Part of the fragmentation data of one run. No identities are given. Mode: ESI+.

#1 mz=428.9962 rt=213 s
masses = np.array([359.2434, 332.8508, 306.9624, 254.9084, 237.0687, 212.0931, 211.0914])
heights = np.array([811, 770, 916, 770, 104, 999, 832])

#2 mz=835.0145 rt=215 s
masses = np.array([833.4241, 807.9783, 718.6942, 689.7579, 648.7881, 613.6985, 583.7363, 581.1282, 575.7288, 552.4030, 551.5940, 551.0893, 517.0393, 470.9022, 466.6619, 453.8910, 453.0009, 450.8389, 431.1463, 430.1560, 429.1375, 417.9299, 352.9866, 352.8819, 300.0384, 274.9408, 264.9611, 135.9470])
heights = np.array([165, 148, 219, 118, 177, 165, 165, 201, 154, 83, 89, 77, 207, 189, 77, 142, 177, 136, 83, 325, 999, 230, 230, 313, 142, 148, 290, 260])

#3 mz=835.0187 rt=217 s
masses = np.array([817.7496, 808.8838, 714.4800, 702.8769, 686.7244, 662.8604, 637.6179, 616.6801, 566.7670, 566.2743, 555.2976, 543.0500, 519.9170, 516.7588, 516.4828, 485.1791, 456.0050, 445.1226, 443.8932, 437.0263, 434.8861, 430.1447, 429.1428, 425.8893, 421.8000, 388.8853, 383.8153, 229.1471])
heights = np.array([94, 191, 123, 140, 132, 111, 191, 183, 94, 115, 98, 102, 136, 123, 123, 115, 149, 153, 123, 106, 94, 519, 999, 179, 136, 128, 217, 230])

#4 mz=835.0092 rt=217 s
masses = np.array([673.3026, 590.6668, 561.8589, 533.8730, 515.7635, 503.7926, 470.1679, 432.9166, 432.1467, 431.3320, 431.1487, 430.2167, 430.1407, 429.8452, 429.7421, 429.1418, 426.4971, 424.4690, 423.6698, 387.0542, 369.8873, 337.3208, 317.9131, 262.0951, 213.0999, 193.9953, 117.1206])
heights = np.array([182, 205, 100, 129, 153, 201, 124, 91, 177, 96, 263, 115, 497, 105, 53, 999, 182, 167, 86, 139, 229, 57, 191, 57, 153, 182, 96])

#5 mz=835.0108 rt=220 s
masses = np.array([830.8235, 729.9536, 661.0580, 657.6850, 647.3442, 584.9017, 579.9151, 571.8721, 558.7502, 553.7839, 519.8264, 502.1772, 500.7600, 460.4743, 448.6695, 446.9512, 434.9858, 433.7083, 431.1506, 430.1423, 429.1432, 429.0739, 428.9631, 339.6866, 322.1361, 312.2082, 267.8751, 153.1167])
heights = np.array([63, 58, 76, 74, 94, 54, 69, 72, 67, 54, 92, 74, 116, 65, 72, 96, 92, 72, 112, 311, 999, 98, 76, 65, 206, 78, 94, 72])

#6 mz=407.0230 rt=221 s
masses = np.array([231.1101, 217.0988, 203.1208, 192.1177, 191.1177, 190.1053, 190.0457, 189.1027, 189.0575, 178.9020, 173.0816, 172.0788, 161.0774, 161.0581, 160.0755, 159.0728, 159.0443, 148.0778, 147.0652, 146.0602, 134.0589, 133.0546, 110.0662, 103.0552])
heights = np.array([86, 53, 46, 41, 143, 208, 50, 999, 160, 49, 141, 44, 58, 65, 310, 63, 101, 81, 162, 372, 77, 51, 43, 69])

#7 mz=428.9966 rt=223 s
masses = np.array([427.3693, 414.1424, 320.0925, 317.1049, 302.1312, 291.0775, 268.0054, 254.1115, 247.1296, 242.0932, 236.8757, 215.9744, 214.8819, 212.1366, 212.0932, 211.0886, 200.1814, 181.0569, 136.9700])
heights = np.array([245, 526, 666, 491, 544, 877, 351, 719, 649, 333, 999, 578, 877, 789, 701, 736, 158, 964, 771])

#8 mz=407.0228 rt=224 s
masses = np.array([359.9009, 232.0961, 231.1110, 191.1150, 190.1072, 189.1028, 189.0561, 173.0814, 172.0786, 161.0613, 160.0724, 159.0457, 148.0755, 147.0681, 146.0608, 134.0592])
heights = np.array([45, 44, 49, 151, 146, 999, 91, 159, 66, 84, 149, 81, 107, 206, 188, 48])

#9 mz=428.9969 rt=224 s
masses = np.array([423.1711, 417.2675, 408.1542, 378.9961, 356.8416, 350.9074, 346.4070, 340.2338, 340.0062, 323.2198, 294.3467, 288.0366, 284.9878, 281.1804, 264.1684, 261.1364, 259.1814, 254.1055, 253.1039, 240.8996, 230.1609, 213.1062, 211.1293, 211.0818, 197.9801, 190.8100, 150.9121, 129.1311])
heights = np.array([467, 355, 789, 612, 564, 628, 355, 338, 644, 580, 145, 371, 693, 210, 467, 387, 274, 821, 596, 773, 451, 676, 210, 999, 596, 435, 81, 757])

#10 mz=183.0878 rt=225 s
masses = np.array([150.5273, 141.3653, 139.9820, 116.9314, 108.7913, 97.9933])
heights = np.array([307, 55, 560, 615, 55, 999])

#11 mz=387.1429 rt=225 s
masses = np.array([347.0036, 324.0325, 309.7097, 300.8909, 246.9828, 212.0123, 206.1312, 206.0874, 205.1278, 205.0686, 204.9547, 201.0020, 178.1153, 137.8964, 135.0437])
heights = np.array([115, 129, 44, 266, 115, 93, 182, 195, 999, 164, 258, 151, 53, 160, 155])

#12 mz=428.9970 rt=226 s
masses = np.array([426.1528, 423.9535, 398.3188, 384.4712, 383.3481, 380.0779, 347.3485, 332.9748, 308.9222, 298.2282, 297.2185, 286.0808, 283.9036, 276.0181, 275.9057, 253.8644, 253.0723, 238.0649, 236.0742, 223.1377, 217.9007, 212.0702, 211.0817, 178.1419, 158.9566, 156.9406, 123.9950, 116.9314])
heights = np.array([775, 224, 482, 396, 827, 741, 276, 568, 414, 965, 379, 724, 603, 586, 724, 172, 775, 224, 741, 999, 637, 724, 672, 500, 913, 620, 362, 879])

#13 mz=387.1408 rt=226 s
masses = np.array([345.2115, 289.1930, 234.0237, 219.1452, 209.0695, 206.7737, 206.1331, 205.1304, 194.0789, 178.1189, 174.9238, 172.9839, 164.9720, 161.0537, 153.0332, 137.0680, 124.1081, 107.8829, 106.0099])
heights = np.array([154, 223, 291, 126, 240, 74, 417, 999, 108, 480, 314, 223, 143, 211, 228, 194, 228, 228, 205])

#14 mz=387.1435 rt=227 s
masses = np.array([381.8725, 304.8532, 229.8952, 223.1406, 215.9191, 206.2302, 206.1289, 205.8103, 205.1854, 205.1598, 205.1275, 205.0810, 178.1303, 178.1051, 177.1285, 176.2053, 173.1016, 142.9171, 140.8357, 117.1143, 107.0123])
heights = np.array([113, 247, 118, 183, 210, 81, 177, 161, 43, 177, 999, 242, 172, 177, 210, 210, 161, 86, 279, 269, 193])

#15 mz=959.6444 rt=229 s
masses = np.array([875.5774, 814.9291, 786.7689, 778.6672, 769.8950, 759.7344, 730.7764, 725.7974, 700.2728, 680.0596, 665.2196, 632.1018, 619.8920, 575.0126, 568.4361, 564.8450, 557.0343, 541.7151, 497.9580, 432.7927, 430.1364, 429.8126, 429.1401, 421.9841, 371.1749, 357.1607, 334.1593, 208.0173])
heights = np.array([271, 337, 684, 434, 413, 434, 293, 434, 739, 402, 326, 489, 369, 315, 358, 337, 532, 391, 239, 358, 521, 391, 999, 413, 271, 391, 510, 250])

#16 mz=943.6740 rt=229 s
masses = np.array([863.6456, 857.0606, 781.0015, 738.8474, 733.6577, 703.8324, 684.7908, 671.1824, 667.9225, 653.4961, 636.0660, 627.7809, 588.5404, 556.8605, 547.9634, 538.8700, 519.2184, 457.7067, 445.1269, 430.1398, 429.1410, 428.9713, 415.7073, 372.0496, 365.1108, 226.9681, 123.9483, 107.9673])
heights = np.array([219, 394, 315, 421, 272, 184, 307, 324, 359, 403, 350, 535, 315, 263, 245, 219, 193, 447, 421, 272, 999, 298, 175, 272, 359, 263, 333, 368])

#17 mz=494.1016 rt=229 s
masses = np.array([451.6888, 429.2722, 429.1403, 394.4350, 391.1335, 390.0322, 357.1419, 352.6876, 350.8734, 331.1646, 318.8759, 296.0253, 292.0596, 275.0266, 253.0846, 206.9308, 196.0244, 135.0019, 130.8578])
heights = np.array([153, 153, 999, 347, 245, 377, 173, 449, 326, 398, 387, 500, 377, 377, 571, 204, 469, 438, 51])

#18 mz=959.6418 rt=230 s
masses = np.array([957.8903, 921.7048, 875.0711, 830.6457, 799.0591, 767.7593, 746.6256, 733.3344, 720.8943, 665.7485, 647.0557, 638.9103, 626.6844, 554.8241, 539.1011, 465.1155, 434.3054, 432.1967, 430.1324, 430.1207, 429.1382, 406.9724, 403.7987, 378.8717, 344.9893, 272.0970, 219.0182, 113.8845])
heights = np.array([238, 285, 304, 266, 190, 219, 219, 342, 257, 323, 323, 276, 171, 304, 419, 495, 209, 152, 219, 342, 999, 371, 361, 323, 342, 266, 400, 390])

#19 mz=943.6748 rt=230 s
masses = np.array([918.3483, 902.6381, 847.1320, 844.6776, 832.0688, 802.4044, 771.8511, 729.0289, 642.9715, 622.7098, 595.6887, 590.9764, 546.1620, 509.1141, 493.8849, 466.8126, 433.0785, 430.1375, 429.8085, 429.1458, 406.3022, 386.7414, 368.9352, 288.9151, 226.9441, 209.8528, 163.0245, 158.9689])
heights = np.array([230, 300, 240, 310, 200, 410, 370, 260, 130, 390, 130, 400, 50, 340, 260, 360, 150, 959, 320, 999, 90, 340, 410, 230, 360, 50, 220, 569])

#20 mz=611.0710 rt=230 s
masses = np.array([599.7809, 593.2042, 548.7885, 444.3462, 438.4338, 434.7119, 432.6893, 432.2919, 431.9113, 431.1464, 430.5144, 430.1605, 430.1331, 429.1429, 428.6869, 427.2747, 426.0208, 423.4081, 397.0323, 395.9900, 385.1149, 374.9807, 352.8969, 341.8138, 325.2549, 280.8865, 269.1307, 266.8825])
heights = np.array([143, 108, 169, 149, 149, 61, 154, 118, 108, 225, 67, 251, 164, 999, 92, 128, 230, 179, 200, 179, 225, 143, 143, 159, 143, 143, 230, 184])

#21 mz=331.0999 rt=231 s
masses = np.array([251.0339, 241.0661, 230.1032, 226.1204, 196.8976, 136.0097, 119.0824])
heights = np.array([886, 773, 580, 709, 709, 999, 161])

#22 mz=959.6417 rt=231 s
masses = np.array([932.1456, 922.6542, 921.9893, 832.6378, 756.9561, 747.0339, 740.2388, 625.8032, 594.3927, 556.0345, 525.9934, 520.4894, 501.9412, 484.8113, 482.9900, 468.8533, 455.8566, 443.3401, 430.1430, 429.2148, 429.1333, 425.8033, 366.3937, 354.8252, 337.9100, 256.1367, 207.8682, 174.9420])
heights = np.array([285, 365, 325, 254, 285, 293, 278, 278, 539, 278, 278, 428, 246, 278, 246, 317, 238, 373, 476, 333, 999, 230, 238, 404, 262, 285, 230, 325])

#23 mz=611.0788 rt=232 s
masses = np.array([512.7899, 509.0829, 508.0865, 491.9674, 474.7802, 469.1464, 442.7285, 432.4122, 431.1608, 430.1443, 429.1384, 428.3699, 428.2216, 426.8759, 426.4278, 422.8147, 408.2946, 394.9849, 383.0595, 378.9920, 283.1695, 268.7065, 219.9412, 196.0496, 192.9160, 146.0557, 134.9996, 106.0119])
heights = np.array([188, 140, 208, 265, 159, 130, 275, 179, 193, 348, 999, 150, 140, 125, 130, 130, 174, 159, 169, 135, 159, 130, 154, 376, 251, 174, 208, 227])

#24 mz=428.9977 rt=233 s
masses = np.array([427.0646, 426.1193, 392.8159, 359.7832, 326.1082, 326.0948, 288.7526, 286.0836, 255.1117, 254.0983, 242.0806, 241.0651, 232.0545, 223.0571, 221.0966, 218.0648, 211.0835, 211.0443, 198.8320, 189.1034, 188.9064, 187.9802, 185.1828, 185.1205, 180.0860, 169.1001, 148.0709, 132.0443])
heights = np.array([172, 148, 193, 141, 144, 162, 141, 141, 148, 271, 169, 197, 197, 165, 141, 176, 999, 141, 169, 295, 186, 200, 151, 151, 151, 158, 165, 141])

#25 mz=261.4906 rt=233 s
masses = np.array([247.0856, 245.0578, 233.0145, 226.9980, 223.0594, 221.0551, 220.0620, 213.0703, 206.0670, 205.1281, 203.0468, 202.0272, 199.2419, 198.9386, 190.0187, 189.1040, 189.0159, 187.0128, 169.0431, 166.0343, 161.0559, 160.0747, 146.0634, 130.0167, 126.0242, 118.0616, 114.0289, 105.0039])
heights = np.array([381, 466, 533, 423, 406, 423, 390, 999, 779, 381, 423, 466, 423, 390, 491, 449, 381, 423, 423, 500, 390, 372, 923, 466, 406, 466, 432, 406])

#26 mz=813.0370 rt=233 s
masses = np.array([587.6665, 526.0978, 507.2429, 431.1420, 430.1337, 429.1347, 421.8816, 409.1761, 408.3997, 408.2951, 408.2137, 408.1612, 407.1580, 404.2905, 384.8608, 380.8847, 353.7422, 332.7417, 285.8413, 266.8433, 266.0961, 264.9254, 217.0491, 191.1259, 189.1007, 189.0514, 168.9319, 106.9195])
heights = np.array([55, 60, 51, 90, 143, 133, 54, 51, 61, 61, 50, 248, 999, 51, 53, 57, 97, 50, 57, 65, 55, 55, 60, 67, 55, 47, 54, 51])

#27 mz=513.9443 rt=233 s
masses = np.array([483.1382, 481.1629, 474.9618, 431.1544, 430.1334, 429.3339, 429.1456, 426.1356, 387.1288, 360.2401, 317.0161, 280.0164, 261.9857, 254.9973, 250.0068, 244.0976, 233.9076, 231.1156, 185.0989, 146.8986, 134.0461, 118.9977])
heights = np.array([66, 144, 151, 103, 136, 44, 999, 155, 66, 52, 147, 88, 48, 125, 74, 133, 140, 129, 122, 44, 173, 181])

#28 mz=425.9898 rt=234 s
masses = np.array([416.4460, 407.1632, 402.0725, 398.1194, 385.2475, 341.1185, 332.9305, 326.1024, 318.1160, 314.8582, 307.0739, 301.0457, 281.8912, 274.0405, 254.1050, 226.1382, 223.0529, 214.1006, 213.1016, 211.0853, 195.0975, 191.1149, 168.0433, 160.0069, 148.0515, 144.0612, 133.0531, 122.0610])
heights = np.array([558, 500, 421, 450, 392, 431, 353, 558, 519, 392, 392, 421, 411, 411, 372, 372, 607, 372, 539, 999, 676, 421, 382, 450, 372, 353, 460, 431])

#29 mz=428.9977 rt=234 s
masses = np.array([427.3442, 408.1573, 407.1568, 380.3682, 374.4332, 339.9688, 339.0813, 322.9829, 317.2216, 300.9213, 295.3303, 288.9766, 267.0253, 265.1002, 253.7719, 249.1012, 245.7296, 244.2188, 241.0690, 232.0574, 218.0765, 213.0997, 211.0827, 198.8487, 176.9349, 168.0509, 102.9701, 96.9340])
heights = np.array([303, 366, 401, 321, 321, 348, 366, 357, 419, 500, 401, 348, 375, 392, 348, 375, 312, 401, 357, 446, 455, 401, 999, 437, 294, 375, 375, 464])

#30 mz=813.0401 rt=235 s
masses = np.array([804.7619, 792.9658, 768.0012, 719.0779, 708.7826, 705.6968, 643.8458, 560.0865, 510.0077, 506.8125, 502.0653, 492.1124, 481.8615, 442.0497, 430.1361, 429.1426, 408.1621, 407.1660, 402.7232, 393.9289, 378.0776, 340.9419, 278.0946, 275.8918, 273.2502, 270.1861, 267.0123, 235.8596])
heights = np.array([175, 147, 104, 191, 76, 120, 207, 164, 164, 218, 273, 180, 158, 191, 328, 530, 573, 999, 142, 131, 126, 175, 197, 240, 147, 240, 164, 153])

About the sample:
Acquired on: maXis
Preparation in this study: Compounds diluted from 10 mM DMSO stock to 10 µM in methanol; Kinetex C18 column, 7 min water-acetonitrile gradient with 0.1% formic acid; maXis qTOF, positive ESI, data-dependent MS/MS.
Run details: run type: standard; method: Bruker maXis qTOF, positive ESI, C18 reversed phase LC-MS/MS; material: natural product library compound MLS001048954
Data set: NIH Natural Products Library
Repository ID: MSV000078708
